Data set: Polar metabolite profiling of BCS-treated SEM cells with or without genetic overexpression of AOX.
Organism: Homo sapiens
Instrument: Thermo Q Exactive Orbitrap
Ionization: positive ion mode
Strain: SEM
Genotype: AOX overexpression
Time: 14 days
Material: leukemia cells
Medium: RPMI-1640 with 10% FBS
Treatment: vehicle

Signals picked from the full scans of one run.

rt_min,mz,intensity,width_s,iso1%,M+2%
5.23,237.195,4.1e4,16,-,-
5.23,81.044,3.4e4,20,-,-
5.23,344.205,3.3e4,13,-,-
5.26,202.071,9.8e4,18,-,-
5.26,581.007,8.1e4,63,-,-
5.26,287.221,5.4e4,41,-,-
5.26,152.070,3.5e4,12,-,-
5.26,216.123,3.3e4,18,-,-
5.28,200.175,3.9e4,10,-,-
5.28,107.070,3.2e4,15,-,-
5.30,403.302,5.6e4,19,-,-
5.30,165.091,4.1e4,28,-,-
5.30,177.054,3.9e4,12,-,-
5.33,320.998,7.9e4,42,-,-
5.33,294.226,5.5e4,34,-,-
5.33,685.195,5.2e4,15,-,-
5.33,125.096,4.4e4,13,-,-
5.35,760.952,6.2e4,53,-,-
5.35,274.273,4.4e4,12,-,-
5.35,276.195,4.4e4,9,-,-
5.35,127.075,4.1e4,15,-,-
5.38,123.080,1.7e5,15,-,-
5.38,414.234,1.1e5,15,-,-
5.38,233.174,6.5e4,35,-,-
5.38,71.085,4.6e4,79,-,-
5.38,168.015,4.6e4,10,-,-
5.38,791.959,4.4e4,18,-,-
5.38,179.127,3.4e4,13,-,-
5.40,89.996,4.0e5,12,-,-
5.40,173.092,8.7e4,16,-,-
5.40,90.218,4.8e4,29,-,-
5.43,442.035,2.1e5,13,-,-
5.43,810.002,8.0e4,18,-,-
5.43,90.547,7.1e4,23,-,-
5.43,810.048,6.9e4,25,-,-
5.43,120.044,4.3e4,18,-,-
5.43,384.000,4.1e4,18,-,-
5.45,413.950,1.5e5,15,-,-
5.47,414.027,3.3e5,12,-,-
5.47,414.049,2.2e5,58,-,-
